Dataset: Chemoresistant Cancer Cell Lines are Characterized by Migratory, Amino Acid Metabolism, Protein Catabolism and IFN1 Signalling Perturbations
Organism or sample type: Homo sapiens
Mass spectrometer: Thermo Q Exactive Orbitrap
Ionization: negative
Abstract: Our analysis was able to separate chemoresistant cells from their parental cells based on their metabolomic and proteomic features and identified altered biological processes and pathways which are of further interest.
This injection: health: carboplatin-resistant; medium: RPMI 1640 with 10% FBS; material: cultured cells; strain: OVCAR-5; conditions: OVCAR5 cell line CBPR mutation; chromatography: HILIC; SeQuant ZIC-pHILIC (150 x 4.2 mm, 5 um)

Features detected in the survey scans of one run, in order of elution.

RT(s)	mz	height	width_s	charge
933	393.8938	3.2e5	5	-
934	381.8411	2.6e6	5	-
934	220.9184	2.5e6	24	-
934	494.8051	2.1e6	9	-
934	558.7724	2.1e6	6	-
934	452.8100	2.1e6	22	1
934	382.8395	2.0e6	6	-
934	566.7878	1.7e6	6	-
934	434.8230	1.7e6	5	-
934	728.7125	1.6e6	5	-
934	464.8000	1.6e6	12	-
934	319.8757	1.5e6	6	-
934	438.8405	1.4e6	7	-
934	606.7804	1.4e6	5	-
934	435.8220	1.3e6	6	-
934	730.7116	1.2e6	7	-
934	487.8046	1.2e6	6	-
934	425.8397	1.1e6	6	-
934	401.8370	1.1e6	6	-
934	414.8150	9.6e5	11	-
934	349.8537	8.6e5	10	-
934	329.8575	8.3e5	7	-
934	508.8019	8.0e5	4	-
934	202.9338	7.4e5	26	-
934	320.8745	7.2e5	6	-
934	383.8376	7.2e5	6	-
934	778.7116	6.9e5	4	-
934	834.6779	6.8e5	6	-
934	308.8981	6.5e5	6	-
934	287.9296	6.2e5	4	-
934	188.9722	4.7e5	15	-
935	405.8434	2.6e6	5	-
935	372.8578	2.4e6	5	-
935	710.7455	2.3e6	5	-
935	776.7181	2.3e6	5	-
935	397.8595	2.0e6	4	-
935	488.8040	1.7e6	4	-
935	373.8563	1.7e6	5	-
935	406.8427	1.5e6	6	-
935	816.7106	1.4e6	5	-
935	670.7536	1.4e6	5	-
935	224.9157	1.4e6	32	-
935	860.6960	1.3e6	4	-
935	712.7456	1.3e6	6	-
935	520.8272	1.3e6	5	-
935	264.9083	1.2e6	6	-
935	269.9637	1.2e6	8	-
935	542.8096	1.1e6	6	-
935	335.9352	1.1e6	8	-
935	222.9153	1.0e6	14	-
935	365.8734	9.7e5	8	-
935	455.8185	8.4e5	6	-
935	476.8148	7.7e5	5	-
935	448.8337	5.5e5	4	-
935	312.8938	5.5e5	7	-
936	129.0167	2.3e6	12	-
936	418.8563	2.3e6	5	1
936	344.8777	2.2e6	6	-
936	449.8561	1.7e6	4	-
936	608.7960	1.3e6	5	-
936	714.7537	1.2e6	5	-
936	173.0064	1.2e6	15	-
936	407.8654	8.5e5	7	-
936	375.9277	8.1e5	8	-
936	491.8470	8.1e5	5	-
936	163.9996	6.4e5	11	-
936	176.0713	5.0e5	8	-
937	758.7506	2.3e6	6	-
937	555.8111	1.5e6	6	1
937	513.8284	1.4e6	5	-
937	377.8633	1.4e6	5	-
937	441.8911	1.3e6	38	1
937	641.7750	1.3e6	8	-
937	323.8826	1.2e6	7	-
937	460.8482	1.1e6	5	-
937	588.7935	1.1e6	5	-
937	661.7761	9.8e5	6	-
937	212.9989	8.3e5	22	-
937	480.8532	7.9e5	13	-
937	471.8378	6.7e5	4	-
937	202.1527	6.1e5	13	-
937	334.9183	8.4e5	6	-
937	150.9622	8.3e5	16	-
937	340.9448	7.0e5	12	-
937	547.8638	5.4e5	6	-
937	103.4109	5.2e5	9	-
937	524.8295	5.2e5	6	-
938	719.7628	1.1e6	34	-
938	300.9526	8.7e5	17	-
938	337.3960	7.8e5	5	-
939	202.9523	1.5e6	35	-
939	486.8540	8.7e5	34	-
939	182.8103	8.4e5	12	-
939	244.9653	7.8e5	4	-
939	706.2968	4.7e5	6	-
940	749.7596	1.9e6	30	-
940	760.7506	1.9e6	31	-
940	833.7414	1.5e6	32	-
940	256.9264	1.4e6	34	-
940	91.6387	1.4e6	34	-
